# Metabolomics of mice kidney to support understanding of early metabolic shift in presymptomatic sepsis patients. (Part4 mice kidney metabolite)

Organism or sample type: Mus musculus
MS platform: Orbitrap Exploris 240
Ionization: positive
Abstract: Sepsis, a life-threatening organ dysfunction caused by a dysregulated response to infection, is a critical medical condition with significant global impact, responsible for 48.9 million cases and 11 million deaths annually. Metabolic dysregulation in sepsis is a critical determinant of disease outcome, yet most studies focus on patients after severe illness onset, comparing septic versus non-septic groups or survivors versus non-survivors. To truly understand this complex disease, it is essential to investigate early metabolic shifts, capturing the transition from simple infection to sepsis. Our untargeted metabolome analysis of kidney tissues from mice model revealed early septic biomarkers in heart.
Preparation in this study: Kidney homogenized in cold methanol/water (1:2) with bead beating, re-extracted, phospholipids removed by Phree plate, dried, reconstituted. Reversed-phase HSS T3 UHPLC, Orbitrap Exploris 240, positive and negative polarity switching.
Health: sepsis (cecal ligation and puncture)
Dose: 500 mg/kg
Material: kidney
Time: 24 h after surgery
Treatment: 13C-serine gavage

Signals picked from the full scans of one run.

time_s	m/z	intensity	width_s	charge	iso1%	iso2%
3	87.080	2.8e6	4	-	-	-
18	117.959	2.1e6	4	-	-	-
18	132.958	1.6e6	14	1	2	-
38	117.959	1.5e6	10	-	-	-
47	117.959	1.5e6	7	-	-	-
55	203.223	4.8e7	3	1	11	1
55	129.139	5.3e6	3	1	7	-
55	117.959	1.6e6	8	-	-	-
55	305.148	1.5e6	3	1	11	40
57	146.165	1.4e7	3	1	8	-
61	84.960	3.5e6	3	1	1	-
61	72.081	1.6e6	8	1	6	-
61	119.019	1.4e6	3	1	3	14
64	147.113	5.2e6	5	1	7	-
64	169.095	3.2e6	3	-	-	-
64	130.086	2.2e6	5	1	6	-
65	122.924	4.8e6	3	-	-	-
65	242.925	4.5e6	3	-	-	-
65	180.904	4.1e6	3	-	-	-
65	207.051	3.6e6	3	-	-	-
65	191.077	3.2e6	3	-	-	-
65	164.930	3.1e6	3	-	-	-
65	226.951	3.1e6	3	-	-	-
65	258.899	3.0e6	3	-	-	-
65	90.977	3.0e6	3	-	-	-
65	196.878	2.6e6	2	-	-	-
65	223.025	1.9e6	3	-	-	-
65	158.964	1.9e6	3	-	-	-
65	174.938	1.6e6	3	-	-	-
65	106.951	1.5e6	3	-	-	-
65	142.948	1.5e6	3	-	-	-
66	219.026	1.0e7	2	1	7	8
66	112.896	1.4e6	2	-	-	-
67	203.053	1.8e7	3	1	7	-
67	205.155	4.1e6	3	1	11	-
67	241.031	2.9e6	3	1	11	9
67	412.113	2.8e6	3	1	11	-
67	383.116	2.5e6	2	-	-	-
68	198.097	5.3e6	3	1	7	-
68	170.092	3.9e6	3	1	7	-
68	106.050	3.6e6	3	1	6	-
68	309.166	2.4e6	5	1	15	2
68	148.004	2.2e6	3	-	-	-
68	191.139	1.5e6	3	1	8	-
68	156.077	3.1e7	3	1	7	-
68	126.022	2.7e7	3	1	3	4
68	110.071	8.1e6	3	1	6	-
68	189.160	4.9e6	3	1	10	-
68	113.000	4.6e6	3	1	1	-
68	134.045	2.6e6	3	1	5	-
68	133.061	1.8e6	4	1	5	-
69	184.073	1.2e7	3	1	5	1
70	272.089	4.9e6	3	1	10	1
70	175.144	3.6e6	3	1	8	-
70	90.055	7.3e6	3	1	3	-
71	147.076	7.1e6	3	1	6	-
72	74.060	1.8e6	3	-	-	-
72	120.102	2.5e8	3	1	0	-
72	121.105	1.3e7	3	1	2	-
72	203.175	2.6e6	3	-	-	-
73	175.119	4.8e7	3	1	6	-
73	102.091	3.4e7	4	1	5	-
73	258.110	2.0e7	3	1	8	1
73	162.124	2.8e6	4	1	8	-
74	170.092	1.9e7	3	1	8	-
74	148.060	1.6e7	3	1	7	-
74	192.123	6.0e6	3	1	11	-
74	130.050	4.5e6	6	1	8	-
74	157.170	2.5e6	3	1	9	-
74	124.087	2.3e6	3	-	-	-
74	198.124	1.9e6	3	-	-	-
75	205.068	2.1e6	3	-	-	-
76	105.110	2.8e7	4	1	2	-
77	104.107	5.2e8	4	1	0	-
77	221.186	3.2e7	3	1	10	-
77	105.110	2.8e7	2	1	2	-
77	207.207	2.9e6	3	-	-	-
78	235.165	2.4e6	3	1	13	-
78	118.086	7.8e7	4	1	5	-
79	173.042	6.1e6	3	1	6	-
80	246.156	2.9e6	3	1	13	-
80	168.087	2.6e6	3	-	-	-
80	198.089	1.6e8	3	1	7	1
80	209.019	4.3e6	3	-	-	-
80	395.048	2.2e6	2	-	-	-
81	187.037	3.9e7	3	1	5	1
81	113.000	3.2e7	3	1	1	1
81	613.015	7.6e6	2	1	19	15
81	246.181	5.6e6	3	-	-	-
81	373.066	4.9e6	2	-	-	-
82	104.071	1.0e7	3	1	5	-
82	120.102	3.9e6	4	-	-	-
82	87.044	3.3e6	3	-	-	-
82	86.060	1.8e6	3	-	-	-
83	171.169	3.8e8	3	1	8	1
83	170.163	4.5e6	3	-	-	-
83	341.331	1.5e6	3	-	-	-
84	162.112	2.4e8	3	1	8	-
84	103.039	6.0e6	3	1	4	-
84	202.078	2.7e6	5	1	10	-
84	102.091	1.5e6	3	-	-	-
84	332.274	1.5e6	3	-	-	-
86	118.086	3.7e6	12	-	-	-
88	116.070	1.0e8	3	1	0	-
88	70.065	1.9e7	3	1	4	-
88	117.074	5.9e6	3	1	2	-
88	400.117	2.0e6	2	1	15	-
88	337.161	1.8e6	3	1	15	-
90	138.055	6.1e6	3	1	8	-
90	104.107	5.9e6	4	-	-	-
90	173.042	3.1e6	3	-	-	-
90	236.113	1.6e6	3	-	-	-
92	132.077	5.5e7	3	1	9	3
92	133.080	2.5e6	4	1	10	3
92	114.066	1.3e7	2	-	-	-
93	146.118	4.3e6	2	1	7	-
93	90.055	4.1e6	3	1	3	-
93	263.146	3.7e6	3	1	8	-
93	144.102	2.8e6	2	-	-	-
93	143.082	1.9e6	2	-	-	-
93	189.135	1.5e6	3	-	-	-
94	134.117	2.8e6	2	-	-	-
94	120.102	2.4e6	3	-	-	-
95	169.097	1.5e6	3	1	10	-
96	134.117	3.2e7	3	1	7	-
97	230.096	1.1e7	4	1	9	4
103	74.096	1.7e6	4	1	5	-
105	203.150	2.5e7	4	1	9	-
109	229.129	2.3e6	3	1	10	-
109	229.118	1.4e6	3	1	10	-
110	72.081	1.8e7	4	1	4	-
110	118.086	1.6e7	4	1	5	-
112	80.049	1.8e6	13	1	6	-
112	265.112	1.2e7	3	1	12	4
113	198.209	7.3e6	3	2	29	-
114	224.128	8.0e6	9	1	13	1
114	205.118	1.5e6	3	1	10	-
115	274.187	2.3e6	3	1	11	-
116	162.076	3.9e6	3	1	7	-
120	205.100	1.2e7	3	1	11	5
129	160.133	3.6e7	4	1	9	-
129	101.060	1.5e6	5	1	4	-
130	246.145	1.5e6	4	1	12	-
140	150.058	8.0e6	4	1	6	5
140	133.032	2.5e6	4	1	5	5
140	104.053	1.6e6	4	1	5	5
145	117.959	1.4e6	12	-	-	-
148	204.123	7.0e7	4	1	11	1
158	130.050	5.9e6	4	1	7	1
171	133.049	1.5e6	5	1	6	1
172	187.058	2.3e6	5	1	8	1
175	117.959	1.5e6	11	-	-	-
188	117.959	1.4e6	5	-	-	-
200	117.959	1.6e6	8	-	-	-
205	117.959	1.5e6	8	-	-	-
230	132.102	5.7e6	4	1	6	-
234	117.959	1.5e6	10	-	-	-
242	142.165	1.6e7	5	1	6	1
242	96.159	8.2e6	5	1	5	-
243	141.158	2.2e6	5	1	5	3
248	117.959	1.5e6	15	-	-	-
252	132.102	2.0e7	5	1	0	-
252	86.096	1.5e7	5	1	5	-
254	222.112	2.6e6	5	1	12	-
257	137.046	6.3e7	4	1	8	1
257	159.028	6.0e6	4	1	7	1
257	273.084	2.8e6	4	1	13	4
257	295.066	2.0e6	4	1	16	4
258	224.128	1.9e7	6	1	13	1
258	80.049	2.3e6	19	1	6	-
258	248.149	2.3e6	3	1	12	-
264	112.050	1.7e6	3	-	-	-
264	226.082	1.6e6	3	1	9	-
264	219.134	3.6e6	3	1	10	-
265	182.081	1.2e7	3	1	10	-
265	165.055	5.1e6	3	1	10	-
265	136.076	2.3e6	3	1	8	-
266	288.203	1.0e7	3	1	12	1
266	338.182	2.7e6	3	1	17	-
267	158.154	2.3e6	3	1	10	-
268	345.225	2.3e6	3	1	14	-
268	221.095	1.6e6	3	1	9	-
271	202.180	3.9e7	3	1	12	-
272	282.119	2.8e6	3	1	12	-
273	213.123	1.9e6	18	1	11	-
274	153.041	3.9e6	3	1	8	-
275	260.161	2.1e6	3	1	12	-
276	248.149	2.9e6	3	1	11	-
276	233.150	1.7e6	3	1	12	-
277	171.149	2.0e7	3	1	9	-
277	267.059	1.8e6	3	1	11	-
280	247.129	1.8e6	3	1	11	-
280	338.182	2.1e6	3	1	15	4
280	338.075	1.8e6	3	-	-	-
281	260.160	5.9e6	3	1	12	-
284	123.055	1.7e8	3	1	0	-
284	124.059	1.1e7	3	1	2	-
286	194.118	7.3e6	7	1	12	-
286	271.140	6.0e6	3	1	11	-
286	233.150	5.3e6	3	1	10	-
